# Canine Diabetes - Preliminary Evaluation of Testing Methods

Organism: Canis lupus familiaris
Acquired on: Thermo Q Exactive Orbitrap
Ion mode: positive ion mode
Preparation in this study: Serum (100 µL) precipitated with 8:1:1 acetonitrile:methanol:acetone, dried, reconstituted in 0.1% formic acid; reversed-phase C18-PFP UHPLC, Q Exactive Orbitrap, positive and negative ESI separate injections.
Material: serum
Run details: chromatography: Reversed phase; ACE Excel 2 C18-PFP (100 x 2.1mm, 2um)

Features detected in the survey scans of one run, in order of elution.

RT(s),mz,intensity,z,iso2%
486,169.0757,3.9e5,1,-
486,173.1070,3.2e5,-,-
487,329.1562,3.1e5,1,-
487,102.0059,2.4e5,-,-
487,442.2651,1.7e5,1,-
488,99.0138,3.1e5,-,-
488,89.5066,1.2e6,-,-
489,82.0221,5.5e5,-,-
489,166.0860,2.8e5,1,-
489,102.0075,2.4e5,-,-
489,169.0856,2.1e5,-,-
489,77.9985,1.7e5,-,-
489,83.5169,2.3e5,-,-
489,190.0495,1.7e5,-,-
489,195.1123,1.7e5,-,-
490,79.0178,3.7e5,-,-
491,82.0221,5.5e5,-,-
491,79.0178,3.8e5,-,-
491,249.2427,2.8e5,-,-
491,267.1196,2.5e5,1,-
492,83.5169,2.0e5,-,-
492,89.5067,1.2e6,-,-
492,295.1504,1.9e5,1,-
492,211.0939,1.8e5,-,-
493,82.0221,5.7e5,-,-
493,83.5169,2.1e5,-,-
493,79.0178,3.5e5,-,-
494,188.1277,6.1e5,1,-
494,170.1172,5.9e5,1,-
494,156.5649,4.4e5,2,-
494,148.0614,3.2e5,-,-
494,210.1096,2.5e5,-,-
494,168.0729,9.9e5,2,-
494,86.0963,3.9e5,1,-
494,269.1354,2.3e5,1,-
494,196.0941,2.2e5,-,-
494,253.0852,2.0e5,-,-
494,90.5068,1.8e5,-,-
495,263.1383,2.7e5,1,-
495,83.5168,1.9e5,-,-
495,89.5067,1.1e6,-,-
495,76.0392,2.6e5,-,-
495,206.0629,2.5e5,1,-
496,168.0652,1.9e5,-,-
496,165.5301,1.8e5,-,-
496,146.0360,8.6e5,-,-
496,178.0571,6.7e5,2,-
496,91.0536,4.9e5,1,-
496,76.0393,4.1e5,-,-
496,216.0627,2.7e5,1,-
496,213.0540,2.6e5,2,-
496,273.0539,2.2e5,-,-
496,137.5325,2.0e5,-,-
496,239.1382,1.9e5,-,-
496,176.0703,1.9e5,-,-
497,134.0598,5.0e5,1,-
497,79.0178,3.3e5,-,-
497,353.0469,1.8e5,1,-
497,133.0520,3.3e5,1,-
497,79.0178,3.1e5,-,-
497,334.0159,7.0e5,1,6
497,252.0860,5.1e5,1,-
497,132.0442,2.8e5,1,-
497,317.1485,2.1e5,1,-
497,83.5168,1.8e5,-,-
497,342.2477,1.8e5,1,-
497,292.9892,1.7e5,-,-
498,89.5067,1.2e6,-,-
498,82.0221,5.4e5,-,-
499,82.0221,5.8e5,-,-
499,79.0178,3.2e5,-,-
499,192.1015,1.9e5,-,-
500,89.5067,1.2e6,-,-
500,290.1129,3.6e5,-,-
500,99.0138,3.0e5,-,-
500,271.1146,3.6e5,1,-
500,79.0178,3.5e5,-,-
500,329.0793,3.3e5,1,-
501,137.1322,1.8e5,-,-
502,234.1311,3.6e5,1,-
502,89.5067,1.2e6,-,-
502,180.0804,2.6e5,1,-
503,209.1143,3.2e5,1,-
503,266.1380,2.0e5,1,-
503,310.1310,3.1e5,1,-
503,150.1275,2.3e5,1,-
503,169.1219,1.8e5,-,-
503,102.0070,2.8e5,-,-
503,329.0793,2.2e5,1,-
503,248.0733,7.7e5,1,4
504,102.0608,2.7e5,-,-
504,295.1145,3.9e5,1,-
504,83.5168,1.9e5,-,-
504,172.1328,5.5e5,-,-
504,79.0178,3.6e5,-,-
504,194.1148,8.7e5,-,-
504,238.1065,4.0e5,1,-
505,205.0967,4.9e5,1,-
505,273.1665,3.4e5,1,-
505,251.1847,2.7e5,1,-
505,90.5067,1.9e5,-,-
505,83.5169,2.0e5,-,-
506,271.1146,4.2e5,1,-
506,95.0438,2.3e5,-,-
506,89.5067,1.2e6,-,-
506,90.5067,1.9e5,-,-
506,279.1702,1.8e5,1,-
506,82.0221,5.9e5,-,-
506,304.1284,3.1e5,1,-
507,143.0323,4.1e5,-,-
507,160.0788,3.4e5,1,-
507,164.0736,8.3e5,1,5
507,130.0497,8.1e5,1,-
507,147.0471,6.4e5,-,-
507,152.0376,5.1e5,2,-
507,118.0683,4.1e5,1,-
507,79.0178,3.1e5,-,-
507,184.0588,2.4e5,-,-
507,188.0735,2.0e5,-,-
508,89.5067,1.3e6,-,-
508,82.0221,5.4e5,-,-
508,79.0178,3.3e5,-,-
508,83.5168,2.4e5,-,-
509,207.1586,2.0e5,1,-
509,149.0595,2.0e5,-,-
510,317.1487,3.7e5,1,-
510,270.0787,1.1e6,1,4
510,229.1406,2.1e5,-,-
510,79.0178,3.5e5,-,-
510,174.0910,2.9e5,-,-
510,459.2555,2.2e5,1,-
510,189.1144,1.9e5,-,-
510,141.5319,2.0e5,-,-
511,129.0074,9.4e5,-,-
511,150.0225,7.0e5,2,-
511,88.0393,6.4e5,-,-
511,197.0076,5.4e5,2,-
511,170.0339,4.7e5,2,-
511,213.0177,3.6e5,-,-
511,256.0783,3.2e5,1,-
511,313.0697,3.1e5,1,-
511,228.9902,2.2e5,-,-
511,318.0487,1.9e5,-,-
511,257.0073,1.9e5,-,-
511,116.0341,9.5e5,1,-
511,132.0290,7.8e5,1,-
511,127.5259,6.0e5,-,-
511,160.0237,5.5e5,1,-
511,83.5168,2.1e5,-,-
511,74.0235,1.8e5,-,-
511,306.1902,2.0e5,1,-
511,283.1144,3.6e5,1,-
511,279.1700,2.7e5,1,-
512,176.0524,2.6e5,1,-
512,302.1127,1.7e5,1,-
512,90.5065,1.9e5,-,-
512,363.2367,1.7e5,1,-
512,79.0178,3.1e5,-,-
513,254.0432,1.2e6,1,31
513,276.0252,2.1e5,-,-
513,89.5066,1.2e6,-,-
513,187.5252,6.2e5,2,-
513,188.5236,2.2e5,-,-
513,157.0857,5.4e5,1,-
513,148.0516,1.2e6,-,-
513,175.0961,2.8e5,1,-
514,82.0221,5.5e5,-,-
514,168.5648,2.0e5,2,-
514,89.5067,1.3e6,-,-
514,79.0178,3.3e5,-,-
514,83.5169,2.4e5,-,-
514,77.9985,1.8e5,-,-
514,102.0625,2.2e5,-,-
514,90.5067,2.0e5,-,-
515,82.0220,6.0e5,-,-
515,95.0438,2.2e5,-,-
515,263.1053,1.7e5,1,-
515,331.1642,1.7e5,1,-
516,295.1144,1.7e5,-,-
516,102.0067,2.7e5,-,-
516,82.5371,4.4e5,-,-
517,90.5068,1.8e5,-,-
517,279.1698,4.7e5,1,-
517,176.0524,2.7e5,1,-
517,79.0178,3.1e5,-,-
518,89.5067,1.3e6,-,-
518,83.5169,2.1e5,-,-
518,363.2367,2.6e5,1,-
519,82.0221,6.3e5,-,-
519,271.1145,4.7e5,1,-
519,90.5066,1.7e5,-,-
520,194.0807,3.2e5,1,-
520,83.5168,2.3e5,-,-
520,182.1285,2.1e5,-,-
521,99.0138,2.6e5,-,-
521,189.0647,1.1e6,1,2
521,139.0517,6.3e5,-,-
521,79.0178,3.0e5,-,-
521,329.1562,2.8e5,-,-
521,164.5582,2.1e5,2,-
522,79.0178,3.4e5,-,-
522,283.1145,2.4e5,1,-
522,309.0208,1.9e5,-,-
522,83.5169,2.3e5,-,-
522,89.5067,1.3e6,-,-
523,363.2367,6.3e5,1,2
523,79.0178,3.4e5,-,-
523,82.0220,5.7e5,-,-
523,221.6087,2.9e5,-,-
523,241.1041,2.5e5,1,-
523,134.0598,3.2e5,1,-
523,102.0071,2.9e5,-,-
524,169.0856,3.1e5,1,-
525,82.5371,4.0e5,-,-
525,89.0597,3.2e5,-,-
525,95.0438,2.6e5,-,-
525,79.0178,3.7e5,-,-
525,90.5068,2.1e5,-,-
525,89.5067,1.3e6,-,-
525,111.0803,2.0e5,-,-
526,171.1011,2.5e5,1,-
526,142.0699,1.1e6,-,-
526,89.0597,5.8e5,1,-
526,130.5620,3.4e5,-,-
526,130.0860,2.2e5,-,-
526,208.1902,4.0e5,-,-
526,164.5517,3.8e5,2,-
526,121.5566,2.6e5,-,-
526,142.1224,2.4e5,1,-
526,83.5168,1.9e5,-,-
526,142.5717,1.9e5,-,-
526,194.1747,1.7e5,-,-
526,144.0385,3.0e5,-,-
526,166.0860,2.3e5,-,-
527,89.5067,1.3e6,-,-
528,282.0100,5.1e5,-,-
528,323.0364,3.3e5,1,-
528,82.0221,6.0e5,-,-
528,82.5371,4.3e5,-,-
528,201.0326,2.3e5,-,-
528,79.0178,3.0e5,-,-
528,146.0597,2.2e5,1,-
529,329.1562,3.6e5,1,-
530,228.1125,2.3e5,1,-
531,102.0608,3.0e5,-,-
531,83.5169,2.3e5,-,-
531,103.0365,2.5e5,-,-
532,82.0221,6.1e5,-,-
532,111.5367,5.2e5,-,-
532,179.0633,2.7e5,-,-
532,90.5068,2.2e5,-,-
532,156.5362,9.0e5,2,-
532,130.0648,7.0e5,1,-
532,255.0734,2.6e5,1,-
532,165.5414,2.4e5,2,-
532,83.5168,2.1e5,-,-
533,283.0069,3.1e5,1,95
533,245.1377,2.8e5,1,-
533,79.0178,3.1e5,-,-
533,102.0073,2.9e5,-,-
534,82.5371,4.0e5,-,-
534,82.5371,3.8e5,-,-
535,353.1700,4.5e5,1,-
535,319.1103,3.3e5,1,-
535,79.0178,3.1e5,-,-
535,216.5753,2.3e5,2,-
535,293.1368,2.1e5,1,-
535,217.1065,4.8e5,1,-
535,271.1146,4.8e5,1,-
536,83.5169,2.3e5,-,-
536,363.2367,1.8e5,1,-
536,253.1767,2.2e5,1,-
536,95.0438,2.5e5,-,-
537,309.2263,2.9e5,1,-
537,331.2082,2.6e5,1,-
537,79.0178,2.9e5,-,-
537,365.1198,1.8e5,1,-
538,83.5169,2.1e5,-,-
538,285.1302,1.9e5,-,-
538,89.5066,1.3e6,-,-
538,153.0543,4.5e5,1,-
538,129.1272,2.5e5,-,-
538,79.0178,2.5e5,-,-
538,260.1850,3.8e5,1,-
538,83.5168,2.2e5,-,-
538,303.1120,4.5e5,1,-
540,82.5371,4.3e5,-,-
540,79.0178,2.9e5,-,-
540,204.1127,2.4e5,1,-
540,363.2366,2.3e5,1,-
540,88.0757,2.4e5,-,-
541,221.6087,4.0e5,-,-
541,90.5066,1.7e5,-,-
541,207.1587,5.7e5,1,-
541,229.1406,2.9e5,-,-
541,224.1850,2.7e5,1,-
542,83.5168,2.4e5,-,-
542,82.0221,6.1e5,-,-
542,222.0520,1.9e5,1,-
542,318.1798,1.9e5,1,-
542,329.1561,3.6e5,1,-
543,380.2635,1.9e5,1,-
543,106.0643,4.2e5,-,-
543,345.2262,3.7e5,-,-
543,385.2190,2.6e5,1,-
543,171.0053,1.7e5,-,-
543,346.2213,1.7e5,-,-
543,154.9899,5.2e5,-,-
543,177.0787,1.9e5,-,-
544,111.5407,9.8e5,-,-
544,148.0756,2.3e5,-,-
544,185.0230,4.4e5,-,-
544,79.0178,4.3e5,-,-
544,90.5067,2.1e5,-,-
544,202.1222,6.7e5,1,-
544,73.5316,1.7e5,-,-
545,82.5371,4.3e5,-,-
545,95.0438,2.7e5,-,-
545,186.0184,1.9e5,-,-
545,102.5323,7.2e5,-,-
545,82.0221,6.2e5,-,-
545,83.5169,2.5e5,-,-
545,363.2362,1.8e5,1,-
546,102.0608,3.1e5,-,-
547,102.0062,3.3e5,-,-
547,208.0962,2.5e5,1,-
547,90.5067,2.0e5,-,-
547,193.9732,1.7e5,-,-
547,168.0652,2.7e5,-,-
549,233.0914,5.1e5,1,-
549,329.1562,2.5e5,1,-
549,156.5362,1.8e5,-,-
549,79.0178,2.9e5,-,-
549,182.0808,7.1e5,1,-
549,90.5068,2.4e5,-,-
550,151.5440,2.0e5,2,-
550,139.0177,7.9e5,-,-
550,207.5748,1.7e5,2,-
550,352.1957,2.1e5,1,-
550,221.1278,1.9e5,-,-
550,177.1270,2.3e5,1,-
551,89.5066,1.3e6,-,-
551,199.1303,1.8e5,-,-
551,70.0125,9.5e5,-,-
552,184.0571,3.5e5,2,-
552,89.5067,1.3e6,-,-
552,82.5371,3.5e5,-,-
552,79.0178,2.7e5,-,-
553,95.0438,2.6e5,-,-
553,171.1012,6.3e5,1,-
553,175.5727,3.7e5,2,-
553,189.1117,3.6e5,-,-
554,176.0524,4.0e5,1,-
554,82.0221,5.7e5,-,-
554,189.0590,4.8e5,2,-
554,200.0699,2.0e5,1,-
554,143.0306,1.8e5,-,-
554,79.0178,2.6e5,-,-
554,152.0360,2.4e5,-,-
554,143.0727,1.9e5,1,-
555,242.0475,1.2e6,1,-
555,144.0805,4.2e5,-,-
555,321.0207,4.5e5,1,3
555,83.5169,2.3e5,-,-
555,235.1069,2.0e5,-,-
556,90.5067,2.1e5,-,-
556,89.5066,1.3e6,-,-
556,79.0178,2.7e5,-,-
557,279.1196,2.7e5,1,-
557,148.0754,1.1e6,1,-
557,82.0221,6.0e5,-,-
557,95.0438,2.4e5,-,-
557,82.5371,3.9e5,-,-
557,83.5168,2.3e5,-,-
558,89.5066,1.3e6,-,-
558,256.0588,5.1e5,1,43
558,79.0178,2.8e5,-,-
559,102.0623,2.7e5,-,-
559,183.0778,1.1e6,1,-
559,102.0594,2.2e5,-,-
560,102.0067,3.2e5,-,-
560,83.5168,2.4e5,-,-
560,82.5371,3.9e5,-,-
561,208.1539,9.0e5,1,-
561,156.0672,2.9e5,-,-
561,236.1849,2.3e5,1,-
561,101.0599,1.2e6,-,-
561,131.1065,5.1e5,1,-
561,170.5534,1.0e6,2,-
561,130.0497,2.5e5,-,-
561,90.5068,2.4e5,-,-
561,73.0648,2.2e5,-,-
562,82.5371,3.6e5,-,-
563,84.0637,2.8e5,-,-
563,95.0438,2.7e5,-,-
564,251.1612,2.4e5,1,-
564,83.5169,2.4e5,-,-
564,251.1248,1.7e5,-,-
564,82.0221,5.9e5,-,-
565,79.0178,2.8e5,-,-
